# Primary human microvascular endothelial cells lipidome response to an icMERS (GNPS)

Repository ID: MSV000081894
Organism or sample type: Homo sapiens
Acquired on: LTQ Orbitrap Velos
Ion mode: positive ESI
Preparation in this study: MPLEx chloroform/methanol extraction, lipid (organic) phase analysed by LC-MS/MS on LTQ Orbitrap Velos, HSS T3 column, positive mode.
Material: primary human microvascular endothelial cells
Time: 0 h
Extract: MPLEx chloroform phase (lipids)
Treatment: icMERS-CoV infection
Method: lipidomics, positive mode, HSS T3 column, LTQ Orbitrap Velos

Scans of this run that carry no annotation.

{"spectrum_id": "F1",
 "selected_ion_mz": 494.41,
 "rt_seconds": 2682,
 "mz": [109.1004, 244.8223, 277.2154, 383.1393, 438.2254, 439.2010, 476.4438],
 "I": [20, 11, 20, 21, 16, 100, 23]}

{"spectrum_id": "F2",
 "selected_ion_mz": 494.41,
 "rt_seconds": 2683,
 "mz": [439.2948, 447.5397, 448.5066, 449.3527, 476.4254, 477.3717],
 "I": [12, 2, 24, 100, 28, 8]}

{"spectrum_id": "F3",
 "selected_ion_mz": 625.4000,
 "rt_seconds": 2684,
 "mz": [201.1147, 251.0356, 269.1862, 339.2876, 341.1377, 411.3222, 503.3727, 515.3091, 517.3346, 533.3234, 568.4350, 569.3762, 607.3894, 608.4070],
 "I": [5, 12, 3, 15, 9, 8, 7, 31, 39, 43, 4, 20, 100, 5]}

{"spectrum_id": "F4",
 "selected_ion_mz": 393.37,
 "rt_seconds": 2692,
 "mz": [95.0848, 97.1005, 109.1005, 111.1162, 113.0590, 123.1163, 137.1319, 151.1474, 165.1266, 165.1631, 179.1787, 183.1373, 375.3600, 393.3710],
 "I": [54, 38, 76, 36, 26, 72, 100, 49, 30, 39, 33, 86, 60, 86]}

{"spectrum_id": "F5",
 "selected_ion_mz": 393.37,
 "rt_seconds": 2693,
 "mz": [225.2446, 239.2199, 249.2250, 253.1725, 267.2266, 281.2354, 295.2443, 309.2443, 323.3010, 337.2991, 347.4020, 357.3633, 375.3450, 376.2737],
 "I": [9, 13, 9, 11, 14, 16, 16, 17, 13, 8, 11, 12, 100, 15]}

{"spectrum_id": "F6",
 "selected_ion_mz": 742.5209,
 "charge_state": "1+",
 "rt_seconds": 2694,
 "mz": [184.0804, 227.2416, 364.2653, 601.6897, 679.5470, 682.6405, 683.6028, 684.6033, 712.5459, 723.3594, 724.7115, 725.8982, 734.1877, 735.3399],
 "I": [10, 20, 17, 53, 16, 20, 39, 11, 27, 10, 37, 45, 100, 13]}

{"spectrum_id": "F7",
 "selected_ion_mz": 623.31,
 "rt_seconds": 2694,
 "mz": [95.0850, 97.1004, 109.1007, 123.1163, 227.1995, 228.2029, 309.2773, 322.0133, 399.1340, 455.1956, 511.2582, 567.3212],
 "I": [6, 3, 4, 2, 13, 5, 5, 6, 24, 100, 98, 15]}

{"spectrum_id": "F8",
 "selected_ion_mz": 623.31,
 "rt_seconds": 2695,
 "mz": [267.1884, 322.0957, 511.3141, 567.3235, 604.8083, 606.1496],
 "I": [12, 8, 12, 100, 3, 27]}

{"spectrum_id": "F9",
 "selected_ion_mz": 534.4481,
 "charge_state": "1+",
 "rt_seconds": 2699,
 "mz": [227.2350, 408.3023, 412.4734, 422.4719, 447.3780, 476.5691, 478.3028, 488.6664, 498.8677, 499.5153, 506.5767, 516.5461, 517.4913, 518.4846],
 "I": [10, 10, 6, 10, 29, 12, 20, 10, 15, 7, 10, 100, 42, 14]}

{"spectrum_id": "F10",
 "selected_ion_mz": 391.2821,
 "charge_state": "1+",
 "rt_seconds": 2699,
 "mz": [71.1036, 113.1356, 149.0168, 167.0158, 261.0711, 279.1601, 335.3094, 373.3627],
 "I": [14, 29, 100, 20, 16, 88, 3, 11]}

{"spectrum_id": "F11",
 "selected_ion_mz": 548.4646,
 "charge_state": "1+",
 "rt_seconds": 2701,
 "mz": [293.1663, 348.2664, 394.4171, 436.3937, 437.3105, 447.4394, 485.4152, 488.5431, 491.7302, 493.2304, 502.7099, 513.4264, 530.4608, 531.4263],
 "I": [3, 3, 9, 3, 3, 3, 3, 3, 2, 100, 3, 13, 55, 37]}

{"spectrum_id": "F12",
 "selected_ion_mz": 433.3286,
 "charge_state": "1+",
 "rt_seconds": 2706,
 "mz": [85.1086, 99.1189, 127.1133, 141.1194, 149.0248, 167.1620, 275.0909, 289.1102, 293.1544, 307.1518, 320.9745, 415.4008, 416.3389],
 "I": [35, 18, 67, 74, 23, 2, 100, 93, 20, 23, 2, 18, 3]}

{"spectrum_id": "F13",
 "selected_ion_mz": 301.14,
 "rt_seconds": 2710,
 "mz": [116.9729, 143.9675, 144.9921, 175.0879, 213.1150, 240.2315, 245.0784, 301.1393],
 "I": [1, 1, 1, 1, 1, 4, 1, 100]}

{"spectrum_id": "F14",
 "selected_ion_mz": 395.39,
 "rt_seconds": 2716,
 "mz": [95.1179, 97.1236, 109.0877, 111.1336, 123.1035, 151.1255, 191.1927, 233.1961, 319.3496, 339.4038, 354.3910, 359.4119, 377.3550, 378.4451],
 "I": [10, 13, 13, 13, 11, 13, 28, 12, 7, 8, 19, 56, 100, 12]}

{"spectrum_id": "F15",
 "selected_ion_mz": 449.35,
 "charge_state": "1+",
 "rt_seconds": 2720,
 "mz": [85.1020, 86.1047, 99.0872, 100.1278, 141.0835, 142.1489, 143.0820, 289.1628, 290.1391, 291.1365, 308.1853, 309.1862, 391.4509, 431.3978],
 "I": [38, 17, 32, 17, 91, 77, 21, 36, 100, 95, 23, 28, 8, 28]}

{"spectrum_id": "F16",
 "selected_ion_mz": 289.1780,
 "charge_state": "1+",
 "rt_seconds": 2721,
 "mz": [106.1100, 107.0635, 135.1040, 163.1774, 170.9579, 191.2238, 197.1193, 205.2459, 231.2149, 243.2259, 245.1669, 271.2346, 272.3103, 273.1661],
 "I": [47, 29, 13, 12, 9, 13, 12, 9, 9, 10, 11, 100, 55, 20]}

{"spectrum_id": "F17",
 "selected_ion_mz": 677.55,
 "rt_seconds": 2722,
 "mz": [124.9990, 184.0725, 185.0760, 186.0768],
 "I": [3, 100, 29, 13]}

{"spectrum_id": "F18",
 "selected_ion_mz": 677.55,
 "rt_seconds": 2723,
 "mz": [184.0878, 185.0706, 186.0756, 555.4099, 621.4564, 659.5917],
 "I": [100, 31, 13, 2, 3, 17]}

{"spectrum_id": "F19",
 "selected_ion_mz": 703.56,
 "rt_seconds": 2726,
 "mz": [184.0710, 185.0603, 186.0230, 685.6313],
 "I": [100, 32, 12, 15]}

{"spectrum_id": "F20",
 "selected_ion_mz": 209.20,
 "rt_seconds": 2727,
 "mz": [125.1050, 139.1325, 147.1933, 149.0525, 153.0794, 167.0478, 182.1349, 191.0571, 206.0225],
 "I": [4, 8, 2, 94, 3, 61, 10, 100, 2]}

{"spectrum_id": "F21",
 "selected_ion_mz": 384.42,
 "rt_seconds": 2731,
 "mz": [212.2708, 300.3199, 323.3831, 328.3438, 366.4231, 367.4491],
 "I": [20, 4, 9, 3, 100, 18]}

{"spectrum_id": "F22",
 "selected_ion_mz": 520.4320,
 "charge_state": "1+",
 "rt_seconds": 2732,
 "mz": [109.0872, 123.0988, 137.1386, 447.4969, 462.5337, 464.5183, 465.3663, 474.5135, 475.4931, 476.3283, 484.5465, 485.3506, 502.5233, 503.4074],
 "I": [4, 4, 2, 3, 4, 3, 3, 4, 3, 3, 10, 3, 100, 32]}

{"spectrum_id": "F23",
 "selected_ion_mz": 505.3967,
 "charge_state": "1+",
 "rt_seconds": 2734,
 "mz": [151.1148, 165.1147, 253.0978, 261.3175, 279.3447, 334.1965, 351.4158, 362.9874, 417.8025, 445.4863, 477.5543, 487.5887, 490.0035, 496.9652],
 "I": [9, 7, 7, 8, 6, 8, 6, 5, 7, 24, 7, 100, 10, 11]}

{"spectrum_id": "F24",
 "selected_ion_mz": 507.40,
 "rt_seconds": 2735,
 "mz": [225.0912, 253.1743, 395.1049, 419.4164, 447.4069, 448.4963, 449.5465, 451.3378, 452.3755, 461.5544, 462.5344, 471.5389, 489.4794, 490.3053],
 "I": [2, 2, 2, 2, 5, 3, 2, 9, 2, 6, 3, 10, 100, 10]}

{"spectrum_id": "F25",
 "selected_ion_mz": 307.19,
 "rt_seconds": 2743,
 "mz": [56.9060, 71.1009, 85.0786, 141.1479, 149.0224, 167.0531, 249.2171, 251.1488, 289.1593, 289.9697],
 "I": [2, 8, 15, 26, 100, 30, 3, 9, 32, 3]}

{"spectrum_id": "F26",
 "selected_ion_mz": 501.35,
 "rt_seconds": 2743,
 "mz": [123.1162, 333.1597, 389.2225, 445.2848, 501.3469],
 "I": [3, 5, 100, 78, 22]}

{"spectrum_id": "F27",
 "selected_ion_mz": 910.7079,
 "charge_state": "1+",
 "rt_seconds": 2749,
 "mz": [282.9758, 284.2623, 325.1909, 605.7145, 628.0976, 628.8640, 629.6563, 649.5910, 650.5677, 651.5642, 668.5712, 669.5714, 725.6927, 893.2656],
 "I": [37, 3, 2, 3, 3, 4, 6, 12, 100, 75, 4, 5, 3, 5]}

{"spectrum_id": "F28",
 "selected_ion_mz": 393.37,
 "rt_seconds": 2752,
 "mz": [95.0848, 97.1005, 109.1006, 111.1162, 123.1163, 137.1319, 151.1475, 165.1267, 165.1631, 179.1786, 183.1373, 249.2202, 375.3603, 393.3727],
 "I": [31, 23, 51, 29, 47, 61, 31, 20, 25, 24, 60, 18, 55, 100]}

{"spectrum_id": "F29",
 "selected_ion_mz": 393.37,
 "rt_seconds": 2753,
 "mz": [225.1876, 239.2316, 249.2528, 253.2332, 267.2228, 281.2802, 295.2893, 309.3070, 323.3201, 337.3374, 347.3493, 357.3671, 375.3856, 376.3021],
 "I": [8, 9, 9, 10, 12, 13, 14, 17, 10, 7, 8, 11, 100, 14]}

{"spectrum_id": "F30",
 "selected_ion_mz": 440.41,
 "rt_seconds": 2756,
 "mz": [283.2513, 300.2908, 340.3445, 341.3546, 384.3457, 422.4019, 423.4002],
 "I": [12, 20, 100, 8, 7, 6, 5]}

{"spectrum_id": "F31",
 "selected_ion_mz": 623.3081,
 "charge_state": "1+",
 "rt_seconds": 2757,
 "mz": [267.2641, 267.9322, 284.3492, 322.0055, 511.3454, 563.6852, 565.5869, 567.3069, 577.5861, 578.6399, 604.8885, 606.2129, 615.0753],
 "I": [37, 3, 2, 26, 4, 4, 4, 32, 3, 3, 11, 100, 4]}

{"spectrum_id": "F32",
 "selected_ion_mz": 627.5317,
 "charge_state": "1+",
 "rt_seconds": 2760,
 "mz": [203.1858, 314.3739, 339.3097, 341.3452, 342.2949, 569.4587, 571.5519, 609.7082],
 "I": [4, 31, 10, 100, 2, 2, 4, 3]}

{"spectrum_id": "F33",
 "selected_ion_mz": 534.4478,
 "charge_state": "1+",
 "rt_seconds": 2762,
 "mz": [321.7039, 404.2636, 406.6765, 445.2314, 447.3184, 476.4786, 477.4007, 478.3843, 479.1855, 488.4563, 498.4872, 516.6287, 517.4866, 518.5140],
 "I": [7, 7, 5, 7, 18, 5, 6, 19, 8, 6, 11, 100, 39, 5]}

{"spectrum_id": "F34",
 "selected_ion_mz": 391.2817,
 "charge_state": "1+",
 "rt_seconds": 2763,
 "mz": [71.0917, 113.1114, 149.0099, 167.0094, 261.0454, 279.1349, 335.3332, 373.3304],
 "I": [15, 29, 100, 22, 16, 86, 2, 10]}

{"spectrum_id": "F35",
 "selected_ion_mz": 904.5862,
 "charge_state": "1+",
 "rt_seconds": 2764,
 "mz": [457.4189, 469.4283, 601.3116, 726.6831, 738.3171, 785.5192, 818.5654, 819.8282, 844.6425, 846.6892, 849.4166, 870.6397, 886.6277, 887.7567],
 "I": [30, 26, 18, 18, 21, 17, 40, 18, 18, 36, 21, 26, 60, 100]}

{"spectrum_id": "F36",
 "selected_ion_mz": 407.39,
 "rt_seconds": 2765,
 "mz": [183.1369, 197.2174, 211.1815, 225.1830, 239.2368, 253.2170, 267.2601, 281.2381, 295.1660, 309.3596, 323.3739, 337.2978, 351.3404, 389.3936],
 "I": [11, 11, 12, 20, 15, 19, 19, 21, 23, 14, 21, 13, 12, 100]}

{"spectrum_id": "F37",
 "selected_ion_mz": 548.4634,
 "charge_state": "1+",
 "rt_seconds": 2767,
 "mz": [313.3375, 419.0701, 437.4758, 447.3185, 457.5517, 489.5034, 490.5620, 493.2883, 493.9424, 503.6897, 512.5270, 513.4740, 530.5170, 531.4316],
 "I": [8, 5, 6, 5, 6, 6, 9, 65, 7, 9, 18, 7, 100, 50]}

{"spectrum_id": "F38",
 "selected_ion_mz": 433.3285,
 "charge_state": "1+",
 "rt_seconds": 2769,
 "mz": [85.1138, 99.1205, 127.0679, 141.1342, 148.9885, 181.2248, 275.1162, 289.0797, 293.1219, 307.1870, 321.1539, 375.3471, 415.4064, 416.2903],
 "I": [40, 16, 60, 64, 32, 3, 100, 98, 24, 21, 3, 3, 24, 5]}

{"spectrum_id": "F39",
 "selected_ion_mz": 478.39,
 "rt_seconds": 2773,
 "mz": [140.1328, 308.3689, 405.4193, 422.3341, 423.2785, 433.2737, 447.3898, 460.3318, 461.3486],
 "I": [33, 3, 4, 2, 5, 63, 3, 30, 100]}

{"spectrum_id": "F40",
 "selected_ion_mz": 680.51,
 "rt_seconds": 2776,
 "mz": [184.0726, 185.0761, 186.0769, 680.5085],
 "I": [100, 28, 13, 3]}

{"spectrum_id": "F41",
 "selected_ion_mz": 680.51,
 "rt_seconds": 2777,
 "mz": [184.0218, 184.9905, 186.0159, 341.3573, 624.5201, 662.8517, 663.5207],
 "I": [100, 33, 17, 11, 3, 8, 22]}

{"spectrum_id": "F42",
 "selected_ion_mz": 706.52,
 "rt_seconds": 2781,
 "mz": [184.0726, 185.0761, 186.0769, 706.5272],
 "I": [100, 23, 10, 2]}

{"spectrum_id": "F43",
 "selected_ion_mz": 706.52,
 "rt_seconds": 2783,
 "mz": [184.0306, 185.0460, 186.0881, 688.7744, 689.6987],
 "I": [100, 28, 14, 4, 3]}

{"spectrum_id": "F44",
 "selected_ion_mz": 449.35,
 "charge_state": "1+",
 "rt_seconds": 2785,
 "mz": [86.1176, 100.1343, 141.1271, 143.1869, 151.1733, 289.2547, 290.2198, 291.1768, 307.2272, 308.2290, 309.2132, 391.4348, 413.4375, 431.3967],
 "I": [16, 13, 99, 16, 7, 40, 99, 100, 11, 26, 34, 12, 6, 54]}

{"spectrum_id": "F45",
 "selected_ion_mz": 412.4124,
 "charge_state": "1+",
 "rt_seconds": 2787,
 "mz": [123.1147, 146.1779, 167.2110, 268.2326, 300.9704, 352.3127, 366.4084, 367.3693, 368.4157, 370.3425, 377.3679, 382.4577, 394.4589, 395.4131],
 "I": [11, 4, 15, 4, 15, 10, 24, 5, 4, 6, 98, 5, 100, 57]}

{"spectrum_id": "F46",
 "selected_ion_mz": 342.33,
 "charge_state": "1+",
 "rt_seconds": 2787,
 "mz": [102.0910, 282.3143, 299.3495, 314.3046, 324.3263],
 "I": [5, 100, 5, 13, 5]}

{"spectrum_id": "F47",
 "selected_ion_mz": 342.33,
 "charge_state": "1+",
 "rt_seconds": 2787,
 "mz": [282.3434, 324.3409],
 "I": [100, 5]}

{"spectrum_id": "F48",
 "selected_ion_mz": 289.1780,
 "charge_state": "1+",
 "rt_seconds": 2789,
 "mz": [89.0950, 121.1521, 123.0934, 146.9040, 149.1098, 165.1037, 205.2513, 227.1359, 228.1729, 229.1891, 247.1486, 271.2160, 272.2054, 273.0109],
 "I": [8, 17, 7, 11, 8, 8, 15, 7, 15, 19, 11, 100, 23, 9]}

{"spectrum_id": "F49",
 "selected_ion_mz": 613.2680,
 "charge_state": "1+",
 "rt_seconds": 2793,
 "mz": [239.1911, 339.9604, 557.3563, 594.7039, 596.1520],
 "I": [32, 12, 4, 6, 100]}

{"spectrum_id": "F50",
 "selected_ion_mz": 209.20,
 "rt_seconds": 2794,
 "mz": [149.0546, 151.1864, 153.1778, 163.1944, 167.0063, 182.2318, 191.0986],
 "I": [100, 2, 4, 4, 62, 10, 97]}

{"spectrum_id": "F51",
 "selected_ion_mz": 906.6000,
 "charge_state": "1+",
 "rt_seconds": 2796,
 "mz": [282.9620, 287.0162, 601.5495, 625.4110, 647.5049, 665.5626, 746.7057, 819.9742, 847.1611, 847.9709, 848.7838, 863.6931, 888.7675, 889.8537],
 "I": [22, 4, 4, 16, 100, 5, 4, 6, 5, 6, 9, 4, 9, 12]}

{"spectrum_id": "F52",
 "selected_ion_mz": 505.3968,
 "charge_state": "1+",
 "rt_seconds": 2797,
 "mz": [108.9524, 123.1126, 347.4144, 363.3719, 389.3499, 417.4585, 419.5154, 445.3515, 460.4773, 461.3995, 469.5117, 473.2923, 487.5386, 488.3876],
 "I": [7, 8, 11, 12, 12, 6, 7, 12, 20, 9, 13, 6, 100, 19]}

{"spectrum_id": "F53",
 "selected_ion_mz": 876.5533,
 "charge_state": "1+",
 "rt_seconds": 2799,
 "mz": [575.7731, 583.6486, 593.3198, 651.4583, 672.4009, 690.8698, 691.6438, 748.5175, 789.6636, 817.9396, 832.3959, 841.1002, 858.5686, 859.6650],
 "I": [12, 12, 12, 13, 14, 20, 100, 16, 71, 12, 16, 15, 51, 53]}

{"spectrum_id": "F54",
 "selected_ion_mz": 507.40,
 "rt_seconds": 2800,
 "mz": [197.1600, 235.1842, 253.0581, 267.2508, 283.0809, 377.4433, 433.4993, 447.4051, 448.2410, 449.5292, 451.3553, 462.4113, 489.4838, 490.5282],
 "I": [3, 2, 5, 2, 2, 2, 3, 7, 4, 3, 9, 18, 100, 8]}

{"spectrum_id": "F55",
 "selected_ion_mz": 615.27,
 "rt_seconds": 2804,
 "mz": [239.2863, 240.2232, 241.2810, 340.1671, 341.1082, 342.0604, 559.2876, 596.7885, 598.1175, 607.2581],
 "I": [18, 3, 6, 3, 5, 7, 4, 6, 100, 6]}

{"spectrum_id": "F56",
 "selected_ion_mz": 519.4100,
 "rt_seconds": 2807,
 "mz": [109.1130, 123.1047, 151.1034, 193.2487, 253.1644, 395.4453, 405.7251, 407.0257, 419.3571, 463.3706, 473.4680, 477.3616, 501.4971, 502.4782],
 "I": [5, 6, 4, 4, 3, 4, 3, 3, 3, 21, 4, 4, 100, 8]}

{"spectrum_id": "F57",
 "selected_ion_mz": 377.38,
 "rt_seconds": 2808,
 "mz": [95.1173, 97.1093, 109.1054, 121.1448, 123.0723, 149.1216, 151.1701, 167.2138, 177.2142, 191.1875, 193.1775, 233.2855, 319.3558, 359.3867],
 "I": [8, 13, 16, 10, 16, 10, 9, 38, 12, 35, 8, 10, 9, 100]}

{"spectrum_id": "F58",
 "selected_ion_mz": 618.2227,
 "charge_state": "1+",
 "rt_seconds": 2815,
 "mz": [308.2148, 341.3601, 351.2640, 506.5980, 520.6027, 559.7316, 560.6232, 562.4959, 573.5143, 582.7086, 583.5723, 599.6258, 600.6320, 601.5504],
 "I": [13, 18, 10, 22, 11, 17, 13, 20, 13, 15, 19, 85, 100, 50]}

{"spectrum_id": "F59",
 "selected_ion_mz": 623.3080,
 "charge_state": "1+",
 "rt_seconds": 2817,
 "mz": [267.2578, 321.9630, 371.0410, 511.3350, 565.4689, 567.3509, 588.6885, 604.5837, 606.1847, 606.8243, 614.8652],
 "I": [35, 30, 3, 3, 2, 47, 3, 10, 100, 5, 3]}

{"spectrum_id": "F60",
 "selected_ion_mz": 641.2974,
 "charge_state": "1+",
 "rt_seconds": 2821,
 "mz": [267.3009, 340.1250, 341.2924, 353.3322, 355.0435, 357.1702, 517.5252, 583.5859, 585.5418, 595.5218, 599.9531, 623.5425, 624.5355, 630.0803],
 "I": [14, 3, 3, 6, 3, 4, 6, 6, 100, 4, 3, 33, 30, 6]}
